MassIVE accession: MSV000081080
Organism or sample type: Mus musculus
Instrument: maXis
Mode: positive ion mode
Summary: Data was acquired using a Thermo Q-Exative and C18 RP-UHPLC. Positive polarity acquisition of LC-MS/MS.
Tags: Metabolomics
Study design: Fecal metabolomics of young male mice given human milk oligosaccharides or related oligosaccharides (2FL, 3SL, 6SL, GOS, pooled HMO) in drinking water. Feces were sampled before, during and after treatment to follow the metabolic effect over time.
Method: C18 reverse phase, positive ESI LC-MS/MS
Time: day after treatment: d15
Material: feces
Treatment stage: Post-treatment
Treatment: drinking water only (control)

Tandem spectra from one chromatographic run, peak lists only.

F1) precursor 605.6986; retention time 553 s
> 115.0670 26;
> 117.0817 35;
> 133.0749 24;
> 186.1099 23;
> 233.1587 24;
> 306.1687 24;
> 313.1830 24;
> 314.1790 21;
> 316.1621 24;
> 323.1661 21;
> 363.1751 29;
> 372.7224 24;
> 388.7213 24;
> 389.2252 45;
> 403.2218 31;
> 447.2608 38;
> 448.2626 21;
> 461.2583 42;
> 479.2568 38;
> 493.2627 33;
> 497.2852 24;
> 505.2977 24;
> 506.3012 31;
> 520.2835 25;
> 537.2939 24;
> 563.3536 26;
> 603.3835 22;
> 605.6978 999

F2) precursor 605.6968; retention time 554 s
> 87.0385 21;
> 117.0858 31;
> 133.0793 19;
> 137.0986 18;
> 157.1166 20;
> 175.0842 18;
> 255.1391 37;
> 273.1435 21;
> 313.1823 24;
> 333.1670 19;
> 345.1844 20;
> 371.2182 25;
> 389.2257 40;
> 394.2076 18;
> 403.2120 22;
> 403.7230 30;
> 432.2395 21;
> 433.2480 30;
> 435.2281 22;
> 447.2632 30;
> 462.2640 32;
> 505.3004 22;
> 507.2768 27;
> 519.8062 22;
> 537.2907 21;
> 551.2927 20;
> 595.3317 31;
> 603.3729 21;
> 605.6943 999

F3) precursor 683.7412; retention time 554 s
> 115.0671 11;
> 117.0834 16;
> 133.0773 17;
> 305.1374 11;
> 345.1890 13;
> 375.2125 13;
> 391.2091 23;
> 418.2310 11;
> 435.2280 11;
> 437.2011 24;
> 447.2613 15;
> 461.2541 15;
> 476.2658 11;
> 561.3185 11;
> 579.3506 12;
> 621.3684 14;
> 623.3643 13;
> 628.7041 13;
> 652.3969 11;
> 680.1465 12;
> 680.7181 13;
> 681.3864 31;
> 681.7026 32;
> 682.0422 12;
> 683.7407 999

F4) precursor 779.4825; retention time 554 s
> 115.0720 14;
> 117.0843 26;
> 131.0642 10;
> 175.1202 9;
> 186.1134 10;
> 331.1852 11;
> 389.2208 14;
> 447.2644 15;
> 491.2867 16;
> 505.3014 14;
> 549.3280 11;
> 607.3553 10;
> 621.3878 11;
> 665.3965 12;
> 679.4189 9;
> 762.1252 8;
> 776.1221 145;
> 776.4579 266;
> 776.5969 13;
> 776.6869 10;
> 776.7905 194;
> 777.0317 10;
> 777.1288 126;
> 777.4581 52;
> 777.7944 11;
> 779.4828 999

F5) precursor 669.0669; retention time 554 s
> 95.0824 16;
> 108.0768 18;
> 117.0835 27;
> 133.0762 21;
> 151.0745 18;
> 165.0935 16;
> 175.1239 17;
> 333.1681 16;
> 358.1831 17;
> 361.1997 23;
> 363.1867 18;
> 377.1904 21;
> 381.2230 21;
> 389.2170 19;
> 393.1889 15;
> 396.2174 19;
> 405.2195 16;
> 439.7503 18;
> 446.7511 16;
> 447.7443 16;
> 461.2656 22;
> 475.2579 18;
> 507.2757 19;
> 666.0419 34;
> 666.3826 26;
> 666.7095 16;
> 667.0353 16;
> 667.3600 27;
> 669.0665 999

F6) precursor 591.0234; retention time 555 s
> 87.0393 33;
> 108.0799 33;
> 117.0809 38;
> 175.1226 61;
> 199.0833 29;
> 313.1788 27;
> 319.1518 24;
> 333.1700 30;
> 389.2215 37;
> 390.2195 24;
> 447.2616 56;
> 463.2579 32;
> 493.2650 60;
> 504.2942 29;
> 563.3334 27;
> 564.3481 25;
> 576.3476 25;
> 586.0281 24;
> 587.8511 28;
> 588.0859 94;
> 588.3337 70;
> 588.5870 44;
> 589.4498 26;
> 591.0217 999

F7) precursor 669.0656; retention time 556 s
> 108.0767 16;
> 115.0682 19;
> 117.0837 23;
> 157.1134 21;
> 175.1218 16;
> 177.0995 19;
> 233.1591 18;
> 273.1443 16;
> 347.1823 20;
> 349.1663 17;
> 361.1981 24;
> 403.2213 16;
> 405.2201 25;
> 432.2432 22;
> 446.2519 24;
> 447.2601 18;
> 449.2411 22;
> 463.2618 21;
> 477.2724 15;
> 505.2587 16;
> 521.2938 17;
> 621.3718 16;
> 665.4084 18;
> 666.3755 28;
> 666.7009 27;
> 667.3692 20;
> 669.0646 999

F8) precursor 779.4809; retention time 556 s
> 99.0728 12;
> 117.0827 17;
> 175.1228 20;
> 317.1774 10;
> 389.2264 16;
> 433.2429 10;
> 447.2649 19;
> 491.2883 12;
> 549.3273 11;
> 550.3303 11;
> 563.3370 14;
> 607.3472 11;
> 608.3738 12;
> 621.3820 17;
> 627.4349 9;
> 665.4030 15;
> 668.7363 10;
> 722.0989 16;
> 723.4365 14;
> 730.4150 10;
> 732.4293 14;
> 737.8062 11;
> 776.1246 161;
> 776.2673 11;
> 776.4566 235;
> 776.7107 15;
> 776.7925 153;
> 777.0003 9;
> 777.1268 126;
> 777.2420 11;
> 777.4604 30;
> 777.6453 9;
> 777.7932 20;
> 779.4821 999

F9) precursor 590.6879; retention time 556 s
> 175.1193 26;
> 177.0993 33;
> 261.1161 20;
> 276.1432 20;
> 319.1520 23;
> 331.1892 32;
> 333.1672 18;
> 342.1960 18;
> 347.1878 19;
> 389.2297 39;
> 447.2694 43;
> 449.2486 19;
> 475.9243 18;
> 477.2679 19;
> 493.2634 26;
> 496.2965 21;
> 505.2998 42;
> 507.2786 21;
> 525.3107 25;
> 563.3345 20;
> 576.8256 33;
> 588.0907 41;
> 588.3378 36;
> 588.5974 26;
> 590.6857 999

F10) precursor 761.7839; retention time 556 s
> 99.0746 21;
> 133.0772 25;
> 144.0718 23;
> 151.0750 18;
> 157.1128 29;
> 177.1027 25;
> 197.1036 20;
> 425.7408 18;
> 454.2412 20;
> 565.3270 17;
> 651.3782 22;
> 697.3926 18;
> 702.4323 18;
> 708.0760 22;
> 713.4310 20;
> 715.0867 18;
> 715.4111 17;
> 728.4497 27;
> 728.9473 24;
> 741.4099 19;
> 755.4166 19;
> 757.2789 17;
> 757.4710 70;
> 757.6693 20;
> 757.7402 22;
> 757.9708 999;
> 758.4732 828;
> 758.9736 368;
> 759.4754 184;
> 759.7315 18;
> 759.9747 30;
> 761.7826 999

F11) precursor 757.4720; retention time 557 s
> 99.0735 8;
> 115.0680 6;
> 117.0835 12;
> 144.0673 5;
> 157.1163 5;
> 175.1221 8;
> 177.1012 8;
> 313.1829 8;
> 331.1873 7;
> 389.2239 17;
> 447.2650 22;
> 448.2662 7;
> 461.2328 6;
> 462.2547 5;
> 503.2766 6;
> 505.3026 16;
> 506.7836 6;
> 563.3392 9;
> 564.3480 7;
> 621.3799 12;
> 622.3817 8;
> 661.4165 5;
> 679.4155 10;
> 737.4603 5;
> 753.4555 6;
> 755.4158 8;
> 755.7408 6;
> 757.4727 999

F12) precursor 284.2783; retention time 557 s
> 79.0613 81;
> 84.0781 115;
> 95.0825 104;
> 98.0872 112;
> 105.0604 67;
> 108.0770 81;
> 109.0934 76;
> 120.0797 89;
> 126.1204 63;
> 133.0901 83;
> 134.0888 128;
> 155.0646 64;
> 167.1331 95;
> 171.0675 75;
> 171.1013 70;
> 174.0391 81;
> 182.1833 69;
> 186.1380 101;
> 186.2248 103;
> 190.9557 75;
> 195.1623 69;
> 199.1032 73;
> 201.0913 79;
> 202.0791 94;
> 203.1317 72;
> 216.1310 69;
> 218.9280 66;
> 240.1183 72;
> 244.1084 63;
> 244.1612 78;
> 265.3029 85;
> 266.2673 188;
> 267.2799 76;
> 269.2646 78;
> 282.2267 76;
> 284.2773 999

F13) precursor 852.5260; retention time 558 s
> 99.0737 10;
> 115.0672 9;
> 117.0848 20;
> 157.0937 11;
> 186.1160 13;
> 233.1609 12;
> 235.1451 8;
> 273.1617 11;
> 347.1831 12;
> 371.2188 13;
> 389.2326 14;
> 405.2230 12;
> 447.2621 15;
> 487.2971 9;
> 489.2907 9;
> 505.3014 12;
> 521.2973 17;
> 563.3376 25;
> 564.3371 9;
> 579.3309 22;
> 619.3608 11;
> 637.3765 13;
> 638.3787 10;
> 695.4127 21;
> 753.4407 13;
> 761.4255 12;
> 762.1092 13;
> 811.4782 10;
> 816.5012 9;
> 841.4225 8;
> 850.0453 9;
> 852.5278 999

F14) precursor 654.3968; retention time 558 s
> 99.0752 17;
> 115.0719 18;
> 117.0843 49;
> 175.1239 16;
> 177.1021 15;
> 233.1648 17;
> 331.1882 14;
> 361.1958 14;
> 389.2288 22;
> 407.1944 15;
> 409.2443 16;
> 439.7467 13;
> 447.2596 18;
> 451.2287 15;
> 477.2800 21;
> 505.3013 22;
> 563.3423 17;
> 565.3188 17;
> 621.3787 14;
> 625.3351 20;
> 625.3647 14;
> 635.6086 13;
> 651.7083 20;
> 652.0408 13;
> 654.3959 999

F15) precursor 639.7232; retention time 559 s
> 89.0538 17;
> 117.0856 28;
> 133.0761 20;
> 175.1224 16;
> 233.1605 17;
> 275.1243 18;
> 331.1919 36;
> 371.2234 25;
> 388.2216 26;
> 389.2318 30;
> 405.2247 18;
> 407.1992 37;
> 410.2273 16;
> 419.2360 26;
> 421.2193 19;
> 446.2627 19;
> 447.2658 25;
> 448.2710 18;
> 465.2386 19;
> 477.2769 22;
> 496.2924 17;
> 505.3090 25;
> 523.2863 17;
> 621.3756 32;
> 623.3576 16;
> 636.6946 17;
> 637.0399 21;
> 637.7016 20;
> 638.0934 18;
> 639.7220 999

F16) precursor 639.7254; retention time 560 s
> 99.0757 15;
> 115.0683 29;
> 117.0858 26;
> 133.0798 16;
> 157.0969 13;
> 157.1153 14;
> 284.8066 13;
> 345.1798 13;
> 363.1738 21;
> 367.2025 14;
> 389.2288 25;
> 390.2382 16;
> 391.2111 13;
> 407.2033 14;
> 409.2431 17;
> 419.2382 13;
> 421.2213 14;
> 430.2553 15;
> 449.2531 14;
> 507.2863 13;
> 535.3125 18;
> 581.3197 13;
> 621.3871 17;
> 623.3685 16;
> 624.6185 14;
> 636.1281 23;
> 636.7054 17;
> 637.0390 15;
> 637.1532 13;
> 639.7240 999

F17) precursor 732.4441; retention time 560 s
> 89.0550 13;
> 108.0803 15;
> 115.0693 28;
> 117.0836 15;
> 133.0778 24;
> 144.0712 16;
> 157.1157 15;
> 166.0842 16;
> 177.1050 19;
> 300.2740 13;
> 349.1671 13;
> 360.1841 13;
> 371.2227 15;
> 403.2303 16;
> 407.2018 13;
> 410.7351 13;
> 418.2342 14;
> 425.2369 13;
> 440.2445 16;
> 447.2454 18;
> 469.7664 14;
> 478.2800 15;
> 512.2973 14;
> 535.3109 17;
> 580.3463 13;
> 609.3423 13;
> 668.7343 13;
> 672.7609 19;
> 678.4012 33;
> 683.4049 24;
> 709.4449 18;
> 730.0977 14;
> 732.4445 999

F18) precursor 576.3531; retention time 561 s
> 86.8882 42;
> 108.0822 60;
> 115.0705 55;
> 117.0852 75;
> 175.1224 47;
> 345.6836 39;
> 359.1970 40;
> 364.6953 53;
> 380.7249 62;
> 389.2311 130;
> 390.2320 42;
> 393.7230 45;
> 409.2529 40;
> 409.7313 41;
> 417.7472 41;
> 418.2331 40;
> 419.2391 46;
> 431.2519 47;
> 431.7388 53;
> 433.2193 141;
> 447.2709 57;
> 505.3109 39;
> 521.3053 62;
> 534.3181 49;
> 563.3477 44;
> 576.3530 999

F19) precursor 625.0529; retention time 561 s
> 87.0393 41;
> 108.0793 40;
> 115.0689 26;
> 117.0864 63;
> 133.0803 35;
> 157.1129 34;
> 175.1248 34;
> 186.1154 35;
> 333.1709 42;
> 363.1805 28;
> 391.2095 27;
> 393.1876 30;
> 409.2459 28;
> 411.2188 25;
> 421.2191 37;
> 455.9661 28;
> 463.2585 26;
> 539.9749 50;
> 540.9875 29;
> 551.3024 31;
> 565.3278 31;
> 600.3408 27;
> 604.6942 32;
> 607.3648 26;
> 621.3857 29;
> 621.9989 215;
> 622.3615 26;
> 622.6912 36;
> 622.9993 97;
> 623.3458 55;
> 625.0498 999

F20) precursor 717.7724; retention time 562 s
> 87.0398 17;
> 99.0732 28;
> 133.0791 14;
> 144.0695 20;
> 299.1632 11;
> 333.1723 16;
> 338.1789 16;
> 349.1664 13;
> 363.1812 11;
> 366.2125 16;
> 374.2109 12;
> 389.2084 11;
> 403.2302 16;
> 407.2063 17;
> 447.2522 17;
> 454.7696 11;
> 469.2663 11;
> 477.2740 14;
> 535.3262 13;
> 623.3609 11;
> 625.3627 11;
> 639.3717 13;
> 663.7346 11;
> 669.4089 11;
> 670.0945 15;
> 715.4360 14;
> 717.7715 999

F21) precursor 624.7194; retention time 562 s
> 87.0400 25;
> 115.0697 30;
> 117.0847 49;
> 133.0806 37;
> 175.1238 23;
> 305.1479 22;
> 347.1907 17;
> 361.2017 17;
> 363.1835 20;
> 364.1801 21;
> 365.2051 18;
> 375.2193 18;
> 377.1995 28;
> 389.2331 48;
> 405.2245 17;
> 419.2465 22;
> 421.2186 18;
> 429.2680 22;
> 433.2519 18;
> 447.2770 25;
> 461.7643 18;
> 490.2789 17;
> 505.3058 17;
> 519.8431 18;
> 539.9773 49;
> 549.3411 18;
> 557.9858 22;
> 563.3444 24;
> 595.3484 31;
> 621.9982 343;
> 623.0023 65;
> 624.7163 999

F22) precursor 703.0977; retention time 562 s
> 117.0851 14;
> 133.0808 27;
> 144.0723 13;
> 147.0986 16;
> 175.1219 13;
> 177.1037 18;
> 233.1622 17;
> 359.2029 14;
> 388.2232 14;
> 396.2154 21;
> 403.2228 14;
> 403.7310 13;
> 405.2258 13;
> 411.2431 13;
> 424.2492 16;
> 446.2678 18;
> 449.2472 14;
> 454.2609 29;
> 464.2692 16;
> 477.2805 17;
> 521.3052 15;
> 565.3292 15;
> 610.3529 13;
> 654.7334 20;
> 683.4028 15;
> 695.4145 19;
> 700.0712 20;
> 700.4191 27;
> 700.7376 19;
> 703.0971 999

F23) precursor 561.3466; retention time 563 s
> 101.0520 38;
> 140.0750 36;
> 162.9928 40;
> 165.0882 45;
> 184.8855 46;
> 233.1829 40;
> 240.9024 63;
> 296.1299 38;
> 313.1872 46;
> 325.6700 37;
> 379.0596 36;
> 389.2326 66;
> 405.2233 46;
> 429.2630 55;
> 429.9668 39;
> 433.2644 38;
> 445.1354 38;
> 481.8044 43;
> 487.2776 41;
> 503.3091 36;
> 505.3036 40;
> 526.8054 42;
> 559.1388 38;
> 559.3480 48;
> 561.3451 999

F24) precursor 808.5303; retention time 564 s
> 108.0821 8;
> 115.0760 11;
> 117.0885 16;
> 175.1304 8;
> 186.1189 9;
> 215.1418 7;
> 237.1541 7;
> 331.1981 8;
> 357.2181 8;
> 375.2236 9;
> 389.2423 10;
> 390.2475 7;
> 433.2626 16;
> 447.2763 13;
> 491.3038 7;
> 505.3200 9;
> 506.3315 7;
> 549.3398 8;
> 607.3854 10;
> 621.3969 10;
> 665.4295 7;
> 666.4272 7;
> 717.7831 8;
> 723.4727 12;
> 749.1321 7;
> 756.4530 9;
> 782.5059 7;
> 808.5306 999

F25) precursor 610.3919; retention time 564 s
> 87.0419 25;
> 108.0829 23;
> 117.0887 33;
> 147.1023 18;
> 157.1166 37;
> 175.1259 25;
> 186.1200 19;
> 319.1668 25;
> 333.1826 18;
> 351.2074 19;
> 371.2276 18;
> 375.2229 21;
> 389.2397 47;
> 391.2207 28;
> 402.2470 18;
> 418.2363 25;
> 419.2534 35;
> 431.2628 19;
> 433.2613 20;
> 435.2492 18;
> 439.2579 21;
> 447.2708 21;
> 468.2853 20;
> 493.2797 28;
> 505.3160 24;
> 551.3314 22;
> 608.0443 19;
> 610.3893 999

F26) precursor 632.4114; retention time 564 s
> 115.0702 555;
> 117.0879 600;
> 144.0715 552;
> 233.1659 350;
> 305.1454 442;
> 313.1907 736;
> 331.2036 677;
> 338.1898 567;
> 351.2205 383;
> 363.1889 460;
> 367.7114 514;
> 371.2303 488;
> 381.2391 414;
> 389.2404 999;
> 396.2304 465;
> 409.2563 427;
> 421.2337 559;
> 433.2607 396;
> 447.2826 843;
> 448.2875 404;
> 454.2675 353;
> 484.2907 350;
> 487.2991 404;
> 505.3193 406;
> 512.8154 631;
> 541.3364 406;
> 554.3486 381;
> 595.3439 445;
> 599.3937 460;
> 605.7119 360;
> 610.0510 524;
> 610.3925 728;
> 621.3929 360;
> 629.7252 567;
> 630.0631 506;
> 630.4019 370

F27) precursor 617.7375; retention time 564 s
> 99.0805 308;
> 115.0713 330;
> 133.0818 466;
> 175.1267 378;
> 261.1288 329;
> 313.1906 340;
> 319.1638 425;
> 351.2122 344;
> 377.2058 344;
> 389.2401 974;
> 403.2346 269;
> 409.2510 271;
> 410.2458 310;
> 432.2557 381;
> 433.2644 284;
> 435.2482 383;
> 447.2827 804;
> 460.2758 268;
> 461.7774 323;
> 477.9768 274;
> 489.2962 278;
> 490.2918 278;
> 490.7974 455;
> 491.3044 296;
> 496.8210 273;
> 505.3158 740;
> 519.3245 359;
> 539.9894 408;
> 548.3336 320;
> 563.3566 405;
> 595.7037 342;
> 603.3972 278;
> 609.3643 362;
> 614.7114 278;
> 615.0472 999;
> 615.3814 329

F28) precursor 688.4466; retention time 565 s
> 87.0408 16;
> 99.0772 19;
> 117.0903 13;
> 133.0844 21;
> 177.1093 13;
> 233.1739 13;
> 330.2025 13;
> 367.7187 13;
> 377.2099 12;
> 381.2307 12;
> 388.2279 13;
> 403.2422 12;
> 405.2430 22;
> 407.2123 15;
> 417.2552 12;
> 435.2517 12;
> 439.2671 12;
> 449.2687 12;
> 476.2779 12;
> 505.3174 13;
> 595.3544 14;
> 621.4089 13;
> 623.3811 12;
> 684.4398 13;
> 685.4242 12;
> 685.7654 25;
> 686.0950 15;
> 688.4452 999

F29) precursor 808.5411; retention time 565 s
> 99.0775 8;
> 117.0914 14;
> 175.1308 9;
> 186.1230 10;
> 233.1723 8;
> 235.1584 6;
> 331.2074 7;
> 374.2174 8;
> 389.2415 11;
> 433.2705 10;
> 447.2854 12;
> 491.3191 6;
> 505.3241 10;
> 549.3500 11;
> 563.3660 12;
> 621.4100 9;
> 665.4313 10;
> 679.4423 7;
> 723.4790 10;
> 752.1591 7;
> 766.1600 12;
> 766.4949 9;
> 766.8115 8;
> 767.1663 6;
> 781.5176 7;
> 808.5411 999

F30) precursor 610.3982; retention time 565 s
> 89.0595 16;
> 108.0883 14;
> 115.0724 17;
> 117.0901 30;
> 133.0827 19;
> 175.1306 14;
> 313.1924 12;
> 371.2335 13;
> 377.2102 16;
> 389.2444 41;
> 410.2509 13;
> 435.2478 27;
> 439.2695 14;
> 447.2937 21;
> 449.2645 22;
> 468.7871 12;
> 503.3094 13;
> 505.3289 30;
> 565.3478 12;
> 610.3972 999
